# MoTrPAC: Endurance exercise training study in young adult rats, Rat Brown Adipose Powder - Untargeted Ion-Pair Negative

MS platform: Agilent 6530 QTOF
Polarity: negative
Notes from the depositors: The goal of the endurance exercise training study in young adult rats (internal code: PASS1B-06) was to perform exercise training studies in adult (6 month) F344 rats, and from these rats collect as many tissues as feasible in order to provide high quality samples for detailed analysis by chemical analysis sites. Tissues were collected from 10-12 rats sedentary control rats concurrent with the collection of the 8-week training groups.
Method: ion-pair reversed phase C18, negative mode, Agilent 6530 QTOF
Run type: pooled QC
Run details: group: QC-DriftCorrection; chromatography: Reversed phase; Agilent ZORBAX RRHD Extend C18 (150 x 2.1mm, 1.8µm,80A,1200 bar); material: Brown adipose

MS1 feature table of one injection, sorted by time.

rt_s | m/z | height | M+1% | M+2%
459 | 115.921 | 4.3e3 | - | -
459 | 301.981 | 3.9e3 | - | -
459 | 347.013 | 3.9e3 | - | -
459 | 119.036 | 2.9e3 | - | -
459 | 300.010 | 2.4e3 | - | -
459 | 134.896 | 2.1e3 | - | -
460 | 456.995 | 5.6e3 | - | -
460 | 469.029 | 3.6e3 | - | -
460 | 598.959 | 3.2e3 | 36 | 67
460 | 562.985 | 2.9e3 | - | -
460 | 467.014 | 2.2e3 | - | -
460 | 484.985 | 2.1e3 | - | -
461 | 398.983 | 9.8e3 | - | -
461 | 387.027 | 9.0e3 | - | -
461 | 305.024 | 8.8e3 | - | -
461 | 296.185 | 6.3e3 | 18 | -
461 | 100.935 | 5.1e3 | - | -
461 | 372.172 | 5.0e3 | - | -
461 | 400.981 | 4.9e3 | - | -
461 | 425.975 | 4.3e3 | - | -
461 | 434.952 | 3.6e3 | - | -
461 | 176.989 | 3.4e3 | - | -
461 | 378.189 | 3.4e3 | - | -
461 | 237.953 | 3.1e3 | - | -
461 | 558.957 | 2.5e3 | - | -
461 | 394.964 | 2.3e3 | - | -
461 | 628.993 | 2.2e3 | - | -
461 | 442.972 | 2.1e3 | - | -
461 | 532.929 | 2.1e3 | - | -
462 | 340.997 | 1.1e4 | 11 | -
462 | 463.013 | 9.3e3 | - | -
462 | 498.985 | 7.3e3 | 22 | -
462 | 390.144 | 4.6e3 | - | -
462 | 474.969 | 4.5e3 | - | -
462 | 556.971 | 3.7e3 | - | -
462 | 318.977 | 3.5e3 | - | -
462 | 223.021 | 3.3e3 | - | -
462 | 438.991 | 2.9e3 | - | -
462 | 540.973 | 2.8e3 | - | -
462 | 604.974 | 2.6e3 | - | -
462 | 277.182 | 2.2e3 | - | -
462 | 425.034 | 2.1e3 | - | -
463 | 378.100 | 5.3e3 | - | -
463 | 358.950 | 5.0e3 | - | -
463 | 440.967 | 4.9e3 | 41 | -
463 | 522.969 | 4.5e3 | - | -
463 | 416.982 | 4.3e3 | - | -
463 | 306.049 | 4.2e3 | - | -
463 | 258.992 | 3.1e3 | - | -
463 | 299.160 | 3.0e3 | - | -
463 | 465.988 | 2.6e3 | - | -
463 | 638.962 | 2.2e3 | - | -
463 | 103.041 | 2.1e3 | - | -
464 | 505.001 | 1.1e4 | 24 | -
464 | 325.016 | 9.8e3 | - | -
464 | 454.174 | 4.2e3 | - | -
464 | 511.019 | 3.8e3 | - | -
464 | 482.989 | 3.5e3 | - | -
464 | 376.119 | 3.5e3 | - | -
464 | 507.978 | 3.1e3 | - | -
464 | 343.034 | 2.9e3 | - | -
464 | 622.974 | 2.7e3 | - | -
464 | 390.002 | 2.5e3 | - | -
464 | 446.966 | 2.4e3 | - | -
464 | 539.000 | 2.2e3 | - | -
464 | 524.976 | 2.2e3 | - | -
464 | 409.993 | 2.1e3 | - | -
465 | 236.972 | 8.2e3 | - | -
465 | 480.986 | 8.1e3 | - | -
465 | 587.003 | 4.9e3 | 25 | -
465 | 580.987 | 4.4e3 | - | -
465 | 215.923 | 3.1e3 | - | -
465 | 356.992 | 3.0e3 | - | -
465 | 519.933 | 2.4e3 | - | -
465 | 489.024 | 2.3e3 | - | -
465 | 468.960 | 2.1e3 | - | -
465 | 399.984 | 2.1e3 | - | -
466 | 143.992 | 8.0e3 | - | -
466 | 343.970 | 3.5e3 | - | -
466 | 445.009 | 2.5e3 | - | -
466 | 363.007 | 2.4e3 | - | -
467 | 383.985 | 3.8e3 | - | -
467 | 319.956 | 2.7e3 | - | -
467 | 222.953 | 2.4e3 | - | -
468 | 219.979 | 7.6e3 | - | -
468 | 259.023 | 7.4e3 | - | -
468 | 237.951 | 3.2e3 | - | -
468 | 283.265 | 2.6e3 | - | -
468 | 401.957 | 2.6e3 | - | -
469 | 200.956 | 4.0e3 | - | -
469 | 344.000 | 3.1e3 | - | -
469 | 279.916 | 2.2e3 | - | -
470 | 360.973 | 4.2e3 | - | -
470 | 285.934 | 2.3e3 | - | -
471 | 168.991 | 6.5e3 | - | -
471 | 253.969 | 6.1e3 | - | -
471 | 255.234 | 3.0e3 | - | -
471 | 250.994 | 2.1e3 | - | -
472 | 96.970 | 8.8e3 | - | -
472 | 338.989 | 4.2e3 | - | -
472 | 82.954 | 4.2e3 | - | -
472 | 445.950 | 2.1e3 | - | -
473 | 268.917 | 2.3e3 | - | -
474 | 839.042 | 7.5e3 | 34 | -
474 | 583.058 | 6.6e3 | - | -
474 | 78.960 | 5.7e3 | - | -
474 | 449.057 | 5.6e3 | - | -
474 | 511.037 | 4.9e3 | 28 | -
474 | 861.026 | 4.6e3 | 24 | -
474 | 748.006 | 4.3e3 | 32 | -
474 | 553.047 | 3.4e3 | - | -
474 | 505.976 | 3.3e3 | - | -
474 | 599.985 | 3.3e3 | - | -
474 | 442.985 | 2.9e3 | - | -
474 | 527.961 | 2.8e3 | - | -
474 | 1031.025 | 2.4e3 | - | -
474 | 745.031 | 2.1e3 | - | -
475 | 1015.064 | 1.0e4 | 40 | 11
475 | 754.025 | 8.4e3 | 29 | -
475 | 427.014 | 8.2e3 | 25 | -
475 | 429.989 | 7.8e3 | - | -
475 | 423.970 | 7.5e3 | - | -
475 | 503.000 | 5.8e3 | 21 | -
475 | 438.970 | 5.3e3 | 31 | -
475 | 1009.048 | 5.0e3 | 25 | 18
475 | 1163.081 | 4.5e3 | 32 | 23
475 | 983.994 | 4.1e3 | 27 | -
475 | 481.018 | 4.1e3 | - | -
475 | 691.028 | 3.7e3 | 23 | -
475 | 685.011 | 3.6e3 | 25 | -
475 | 280.023 | 3.3e3 | - | -
475 | 1185.056 | 3.1e3 | 44 | -
475 | 767.022 | 2.8e3 | 35 | -
475 | 524.981 | 2.8e3 | 39 | -
475 | 509.015 | 2.7e3 | 25 | -
475 | 508.950 | 2.5e3 | - | -
475 | 211.002 | 2.5e3 | - | -
475 | 1094.023 | 2.5e3 | 43 | -
475 | 520.975 | 2.4e3 | - | -
475 | 706.990 | 2.3e3 | - | -
475 | 523.948 | 2.2e3 | - | -
475 | 832.986 | 2.2e3 | - | -
475 | 769.990 | 2.2e3 | - | -
475 | 511.991 | 2.1e3 | - | -
476 | 386.024 | 7.5e3 | - | -
476 | 486.967 | 6.3e3 | 13 | -
476 | 441.945 | 3.3e3 | - | -
476 | 483.992 | 2.6e3 | - | -
476 | 789.005 | 2.4e3 | - | -
476 | 1100.041 | 2.4e3 | - | -
477 | 492.984 | 7.0e3 | - | -
477 | 301.978 | 2.2e3 | - | -
478 | 161.914 | 3.0e3 | - | -
481 | 1056.044 | 3.4e3 | 49 | -
481 | 1019.052 | 2.8e3 | - | -
482 | 1043.061 | 1.0e4 | 44 | 15
482 | 717.019 | 1.0e4 | - | -
482 | 368.996 | 8.3e3 | 15 | -
482 | 1102.031 | 6.3e3 | 51 | 20
482 | 444.983 | 6.1e3 | - | -
482 | 816.999 | 6.0e3 | 39 | 18
482 | 1065.043 | 6.0e3 | - | -
482 | 446.934 | 5.3e3 | - | -
482 | 517.001 | 5.2e3 | 19 | -
482 | 1034.061 | 5.0e3 | 40 | -
482 | 672.073 | 4.2e3 | - | -
482 | 532.007 | 3.4e3 | - | -
482 | 434.041 | 3.3e3 | - | -
482 | 78.954 | 3.3e3 | - | -
482 | 795.973 | 2.8e3 | 25 | -
482 | 370.042 | 2.8e3 | 21 | -
482 | 801.991 | 2.6e3 | - | -
482 | 376.093 | 2.5e3 | - | -
482 | 450.994 | 2.5e3 | - | -
482 | 1087.022 | 2.5e3 | - | -
482 | 237.933 | 2.2e3 | - | -
483 | 384.006 | 9.0e3 | 19 | -
483 | 1117.040 | 6.1e3 | 49 | 41
483 | 1110.070 | 5.8e3 | - | -
483 | 459.988 | 4.6e3 | - | -
483 | 832.009 | 4.6e3 | - | -
483 | 810.983 | 4.2e3 | - | -
483 | 461.944 | 4.0e3 | - | -
483 | 462.962 | 3.5e3 | - | -
483 | 1111.050 | 3.2e3 | - | -
483 | 447.952 | 2.8e3 | - | -
483 | 306.055 | 2.5e3 | - | -
483 | 1049.071 | 2.4e3 | 44 | -
483 | 1132.051 | 2.4e3 | 68 | -
483 | 433.031 | 2.3e3 | - | -
485 | 214.167 | 4.9e3 | 25 | -
485 | 255.215 | 2.8e3 | - | -
485 | 453.967 | 2.3e3 | - | -
485 | 510.942 | 2.1e3 | - | -
486 | 219.962 | 4.3e3 | - | -
486 | 525.953 | 2.5e3 | - | -
486 | 531.969 | 2.4e3 | - | -
489 | 217.003 | 9.4e3 | - | -
489 | 447.028 | 8.7e3 | 18 | 8
489 | 214.181 | 5.1e3 | 24 | -
489 | 384.032 | 2.7e3 | - | -
490 | 299.006 | 4.7e3 | - | -
490 | 236.971 | 2.5e3 | - | -
491 | 463.006 | 2.6e3 | - | -
492 | 301.980 | 2.7e3 | - | -
493 | 141.017 | 4.2e3 | - | -
493 | 237.951 | 2.5e3 | - | -
494 | 222.952 | 3.8e3 | - | -
496 | 143.992 | 4.4e3 | - | -
496 | 161.914 | 3.8e3 | - | -
497 | 219.978 | 6.2e3 | - | -
497 | 225.926 | 5.9e3 | - | -
497 | 234.976 | 3.5e3 | - | -
497 | 383.984 | 2.6e3 | - | -
497 | 115.921 | 2.1e3 | - | -
498 | 255.233 | 2.4e3 | - | -
499 | 243.899 | 3.2e3 | - | -
501 | 116.929 | 2.3e3 | - | -
501 | 356.104 | 2.1e3 | - | -
501 | 296.082 | 2.1e3 | - | -
502 | 134.047 | 4.7e3 | - | -
502 | 643.250 | 2.3e3 | 56 | -
503 | 434.072 | 3.3e3 | - | -
504 | 354.134 | 4.3e3 | - | -
504 | 358.199 | 2.6e3 | 24 | -
506 | 420.043 | 3.3e3 | - | -
508 | 326.193 | 2.7e3 | - | -
509 | 211.002 | 4.8e3 | - | -
509 | 321.050 | 4.2e3 | - | -
510 | 680.113 | 7.5e3 | 25 | -
510 | 682.128 | 7.0e3 | - | -
510 | 1049.157 | 2.4e3 | - | -
510 | 710.119 | 2.3e3 | - | -
511 | 1027.175 | 6.6e3 | 31 | -
511 | 461.997 | 5.9e3 | - | -
511 | 450.041 | 4.8e3 | 27 | -
511 | 1100.117 | 4.1e3 | - | -
511 | 526.028 | 4.0e3 | - | -
511 | 668.113 | 3.8e3 | - | -
511 | 464.974 | 3.5e3 | - | -
511 | 816.044 | 3.0e3 | - | -
511 | 1029.189 | 3.0e3 | - | -
511 | 1164.104 | 2.4e3 | - | -
511 | 812.036 | 2.3e3 | - | -
512 | 361.075 | 1.0e4 | - | -
512 | 504.046 | 8.3e3 | 26 | -
512 | 791.089 | 8.0e3 | 35 | -
512 | 670.093 | 6.3e3 | 30 | -
512 | 1070.148 | 5.0e3 | 50 | -
512 | 1073.155 | 5.0e3 | 72 | -
512 | 507.020 | 4.9e3 | - | -
512 | 707.136 | 4.9e3 | - | -
512 | 1059.158 | 3.7e3 | 82 | -
512 | 885.626 | 3.6e3 | 72 | -
512 | 606.086 | 3.2e3 | - | -
512 | 888.633 | 3.2e3 | 76 | -
512 | 1070.651 | 3.2e3 | 79 | -
512 | 360.073 | 2.6e3 | - | -
512 | 518.069 | 2.5e3 | - | -
512 | 463.995 | 2.4e3 | - | -
512 | 1054.200 | 2.4e3 | - | -
513 | 78.960 | 9.7e3 | - | -
513 | 1055.200 | 9.7e3 | - | -
513 | 1062.666 | 7.0e3 | 29 | -
513 | 1056.185 | 6.1e3 | 42 | -
513 | 1096.101 | 5.1e3 | 43 | 68
513 | 59.959 | 4.9e3 | - | -
513 | 443.986 | 4.5e3 | - | -
513 | 96.970 | 4.4e3 | - | -
513 | 1081.139 | 3.4e3 | 50 | -
513 | 899.627 | 3.2e3 | 76 | -
513 | 63.455 | 3.1e3 | - | -
513 | 1160.139 | 3.1e3 | 58 | -
513 | 529.003 | 2.9e3 | - | -
513 | 666.109 | 2.9e3 | - | -
513 | 61.697 | 2.8e3 | - | -
513 | 1182.121 | 2.6e3 | 45 | -
513 | 59.881 | 2.5e3 | - | -
513 | 61.063 | 2.4e3 | - | -
513 | 663.134 | 2.2e3 | - | -
513 | 1077.181 | 2.2e3 | - | -
513 | 62.228 | 2.1e3 | - | -
513 | 61.617 | 2.1e3 | - | -
514 | 709.118 | 8.2e3 | - | -
514 | 793.045 | 7.3e3 | - | -
514 | 300.106 | 7.1e3 | - | -
514 | 459.196 | 4.2e3 | - | -
514 | 516.050 | 4.0e3 | - | -
514 | 1140.107 | 3.8e3 | 54 | 28
514 | 146.083 | 3.6e3 | - | -
514 | 466.010 | 2.4e3 | - | -
514 | 896.617 | 2.3e3 | 104 | -
514 | 672.125 | 2.2e3 | - | -
514 | 88.041 | 2.1e3 | - | -
515 | 794.060 | 9.9e3 | 25 | -
515 | 368.038 | 7.3e3 | 18 | -
515 | 325.108 | 5.9e3 | - | -
515 | 513.037 | 5.9e3 | 27 | -
515 | 316.074 | 3.1e3 | - | -
515 | 453.015 | 2.8e3 | - | -
515 | 1162.091 | 2.7e3 | - | -
515 | 274.024 | 2.3e3 | - | -
515 | 749.037 | 2.1e3 | - | -
516 | 510.061 | 6.9e3 | - | -
516 | 813.074 | 5.0e3 | - | -
516 | 509.994 | 4.6e3 | 24 | -
516 | 1169.121 | 4.5e3 | - | -
516 | 1163.103 | 4.4e3 | - | -
516 | 737.083 | 4.1e3 | 30 | -
516 | 722.194 | 3.8e3 | 45 | -
516 | 815.027 | 3.8e3 | - | -
516 | 255.089 | 3.1e3 | - | -
517 | 438.127 | 5.5e3 | 29 | -
517 | 879.040 | 3.1e3 | - | -
517 | 375.133 | 2.6e3 | - | -
517 | 530.960 | 2.5e3 | - | -
517 | 1185.089 | 2.4e3 | - | -
517 | 532.045 | 2.2e3 | - | -
518 | 516.012 | 9.0e3 | 22 | -
519 | 656.176 | 9.8e3 | 37 | 12
519 | 410.045 | 9.1e3 | 29 | -
519 | 394.090 | 6.9e3 | 23 | -
519 | 885.057 | 4.8e3 | - | -
519 | 130.944 | 4.3e3 | - | -
519 | 546.064 | 2.8e3 | - | -
519 | 1011.310 | 2.8e3 | 57 | -
519 | 678.159 | 2.4e3 | - | -
521 | 855.225 | 4.2e3 | 37 | 15
521 | 600.989 | 3.6e3 | - | -
523 | 685.966 | 2.6e3 | 23 | -
526 | 594.972 | 2.5e3 | - | -
528 | 383.984 | 2.2e3 | - | -
529 | 219.978 | 4.2e3 | - | -
529 | 143.991 | 3.4e3 | - | -
529 | 124.984 | 2.7e3 | - | -
530 | 222.952 | 3.2e3 | - | -
533 | 299.006 | 3.6e3 | - | -
533 | 381.009 | 2.7e3 | - | -
533 | 301.980 | 2.4e3 | - | -
534 | 283.264 | 2.7e3 | 29 | -
535 | 444.121 | 3.8e3 | 14 | -
537 | 225.927 | 4.1e3 | - | -
537 | 280.159 | 2.9e3 | - | -
538 | 326.194 | 2.3e3 | 25 | -
540 | 328.046 | 1.0e4 | - | -
540 | 161.914 | 4.2e3 | - | -
540 | 582.192 | 3.8e3 | - | -
540 | 59.014 | 3.7e3 | - | -
540 | 413.024 | 2.5e3 | - | -
540 | 675.110 | 2.5e3 | - | -
540 | 245.035 | 2.2e3 | - | -
543 | 666.947 | 6.8e3 | - | -
543 | 650.982 | 3.2e3 | 39 | -
543 | 1101.552 | 2.4e3 | 81 | -
543 | 708.992 | 2.1e3 | - | -
545 | 710.946 | 9.4e3 | 36 | -
545 | 668.944 | 3.1e3 | - | -
545 | 928.048 | 2.7e3 | - | -
545 | 1090.560 | 2.6e3 | 112 | -
545 | 974.031 | 2.4e3 | - | -
545 | 980.849 | 2.4e3 | - | -
546 | 733.940 | 2.9e3 | - | -
546 | 656.993 | 2.7e3 | - | -
546 | 982.017 | 2.5e3 | - | -
549 | 486.104 | 4.3e3 | - | -
549 | 347.057 | 3.8e3 | - | -
550 | 117.020 | 1.0e4 | - | -
551 | 350.037 | 5.7e3 | - | -
551 | 338.067 | 4.3e3 | - | -
552 | 979.163 | 4.8e3 | - | -
552 | 1149.212 | 2.1e3 | 91 | -
553 | 1073.150 | 2.6e3 | - | -
554 | 1194.864 | 8.7e3 | - | -
554 | 923.103 | 7.4e3 | 22 | 12
554 | 341.085 | 7.0e3 | - | -
554 | 1195.198 | 6.2e3 | - | -
554 | 1124.516 | 5.4e3 | - | -
554 | 519.041 | 4.6e3 | - | -
554 | 1195.533 | 4.2e3 | - | -
554 | 1150.687 | 4.1e3 | 74 | -
554 | 1124.853 | 3.9e3 | - | -
554 | 730.077 | 3.5e3 | - | -
554 | 483.020 | 3.3e3 | - | -
554 | 564.064 | 3.1e3 | - | -
554 | 1185.239 | 3.0e3 | 39 | 23
554 | 158.926 | 2.9e3 | - | -
554 | 1125.186 | 2.5e3 | - | -
555 | 629.135 | 8.0e3 | 26 | -
555 | 1045.169 | 5.0e3 | 70 | -
555 | 120.981 | 4.8e3 | - | -
555 | 536.068 | 4.7e3 | - | -
555 | 939.651 | 3.9e3 | 58 | -
555 | 308.005 | 3.3e3 | - | -
555 | 988.638 | 2.8e3 | - | -
555 | 271.985 | 2.6e3 | - | -
555 | 974.204 | 2.4e3 | - | -
555 | 1178.665 | 2.1e3 | 48 | -
556 | 854.128 | 7.7e3 | 52 | -
556 | 1181.673 | 7.1e3 | 33 | -
556 | 970.637 | 5.8e3 | - | -
